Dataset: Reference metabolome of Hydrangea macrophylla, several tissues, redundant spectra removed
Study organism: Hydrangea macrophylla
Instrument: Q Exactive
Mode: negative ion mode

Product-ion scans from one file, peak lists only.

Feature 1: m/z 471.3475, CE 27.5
471.3474 100

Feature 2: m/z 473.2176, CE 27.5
59.0125 100
78.9577 17
97.0646 7
162.8382 8
217.0023 6
438.0858 3

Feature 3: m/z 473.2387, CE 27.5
59.0125 89
71.0125 36
73.0282 15
85.0282 17
87.0439 7
89.0231 11
101.0232 26
113.0232 14
161.0446 8
191.0555 16
209.1176 8
413.2184 10
431.2289 9
473.2386 100

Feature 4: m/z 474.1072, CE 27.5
59.0125 83
71.0125 59
89.0230 46
101.0231 35
113.0230 22
119.0341 27
122.0232 22
180.0115 85
190.0501 16
198.0552 13
216.0661 45
232.0434 100
250.0531 13
474.1069 61

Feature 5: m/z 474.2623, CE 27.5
78.9577 100
96.9684 8
152.9948 18
171.0054 20
474.2621 55

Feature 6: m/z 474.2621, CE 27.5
78.9577 100
96.9683 8
152.9948 18
171.0055 21
474.2623 47

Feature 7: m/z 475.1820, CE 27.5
59.0125 86
71.0125 58
72.9918 11
73.0282 19
83.0125 12
85.0283 28
87.0076 16
88.9866 14
89.0231 36
101.0232 67
113.0234 22
161.0446 28
269.1030 68
415.1606 100

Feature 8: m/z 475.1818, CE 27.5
59.0125 100
71.0124 56
73.0280 22
85.0282 29
87.0075 18
88.9868 12
89.0231 39
101.0231 50
113.0233 37
161.0445 25
191.0558 22
253.1448 13
283.1186 100
415.1603 54

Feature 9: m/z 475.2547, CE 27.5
59.0125 100
71.0125 18
85.0282 7
89.0231 11
101.0231 14
113.0232 8
119.0339 5
161.0447 10
166.0498 5
191.0556 6
195.0109 4
225.0584 6
387.1139 4
415.2333 16

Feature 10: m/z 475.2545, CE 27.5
59.0125 100
71.0125 19
73.0281 5
85.0281 8
89.0231 14
101.0231 10
113.0233 9
119.0337 6
161.0446 9
179.0550 5
191.0552 8
415.2331 11
475.2505 5

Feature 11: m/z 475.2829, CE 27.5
56.9239 13
59.0125 100
71.0127 15
78.9579 49
96.9587 19
132.8714 16
140.0658 15
152.9958 19
197.0359 15
279.2331 55
368.1512 17
389.2826 17
437.8952 16

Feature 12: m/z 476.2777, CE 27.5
78.9577 100
96.9683 8
152.9948 17
171.0054 19
476.2779 57

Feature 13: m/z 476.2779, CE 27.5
78.9577 100
96.9684 9
152.9948 18
171.0054 20
476.2778 60

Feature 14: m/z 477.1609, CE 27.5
59.0125 8
71.0125 9
75.0074 100
89.0231 5
96.9589 26
101.0232 6
283.1186 4

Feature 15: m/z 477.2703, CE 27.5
59.0125 100
71.0125 36
73.0281 7
83.0126 4
85.0282 12
89.0231 23
101.0232 29
113.0232 17
119.0339 11
143.0339 4
161.0445 25
179.0553 9
417.2491 56
418.2518 5

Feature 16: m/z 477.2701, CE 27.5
59.0125 100
71.0125 36
73.0282 4
85.0282 8
89.0231 36
101.0232 29
113.0234 14
119.0337 18
143.0340 5
161.0447 17
179.0551 18
255.1961 9
417.2490 59
418.2529 5

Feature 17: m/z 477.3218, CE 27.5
59.0123 3
137.0961 8
155.1068 100
156.1102 4
171.1017 16
199.0968 46
217.1075 75
277.2172 34
477.3206 18

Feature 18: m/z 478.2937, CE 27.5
78.9577 100
96.9684 9
152.9948 17
171.0055 19
478.2935 55

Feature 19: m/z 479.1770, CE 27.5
59.0125 100
68.9967 7
71.0126 31
72.9917 7
85.0282 5
89.0231 33
95.0126 7
101.0232 27
113.0233 12
119.0339 12
123.0441 11
155.0342 18
179.0551 13
225.0761 6

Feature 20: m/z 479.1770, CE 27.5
59.0125 100
69.0332 33
71.0126 63
85.0282 25
87.0075 21
89.0230 62
101.0232 93
113.0232 26
119.0339 19
149.0447 21
161.0443 17
173.0442 17
191.0553 69
433.2439 24

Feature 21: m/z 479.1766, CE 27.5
59.0125 100
71.0126 35
72.9919 10
85.0283 10
89.0231 45
101.0232 33
113.0232 18
118.9797 10
119.0337 19
123.0440 9
155.0340 15
179.0555 17
191.0551 13
225.1130 10

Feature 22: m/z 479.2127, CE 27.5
59.0125 33
71.0124 46
96.9587 42
101.0232 16
109.0646 23
163.1120 16
171.1019 32
181.1221 16
201.1125 46
207.1017 69
225.1126 100
243.1229 23
253.0924 21
479.2134 66

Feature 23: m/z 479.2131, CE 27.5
59.0125 29
71.0125 49
109.0649 21
163.1121 21
171.1017 35
181.1228 17
199.1334 20
201.1127 57
207.1019 70
225.1127 100
243.1235 21
253.0924 26
461.2021 19
479.2127 64

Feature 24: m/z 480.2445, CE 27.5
59.0125 11
61.9870 100
71.0125 4
93.0334 5
173.0448 3
191.0553 13

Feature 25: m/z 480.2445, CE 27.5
59.0125 11
61.9870 100
71.0125 4
93.0334 5
173.0448 3
191.0553 13

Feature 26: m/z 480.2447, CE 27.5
59.0124 8
61.9870 100
67.0175 3
71.0123 4
85.0280 3
87.0074 4
93.0333 15
173.0448 14
191.0554 12
244.1418 4
255.1385 7
256.1421 17
318.1428 6

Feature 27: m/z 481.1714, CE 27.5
67.0176 14
87.0075 18
93.0333 100
111.0440 16
134.0363 37
135.0445 7
137.0233 6
173.0446 94
177.0183 6
178.0263 23
275.0923 8
307.1184 16
449.1459 6
481.1709 29

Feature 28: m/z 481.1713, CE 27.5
60.9917 5
67.0176 15
69.0333 5
71.0125 6
87.0075 20
93.0333 100
111.0440 13
134.0363 23
135.0441 4
155.0341 4
173.0446 69
307.1186 5
449.1444 11
481.1713 35

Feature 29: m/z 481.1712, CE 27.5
93.0332 4
97.0647 6
111.0441 3
133.0285 4
134.0363 84
135.0446 8
173.0446 9
177.0186 5
178.0262 17
191.0555 7
275.0918 5
307.1184 100
308.1214 6
481.1717 4

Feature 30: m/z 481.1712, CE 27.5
60.9918 5
67.0175 14
69.0332 4
71.0125 5
87.0074 21
93.0333 100
111.0439 13
133.0284 4
134.0364 9
173.0446 53
178.0259 8
449.1447 40
450.1505 4
481.1707 18
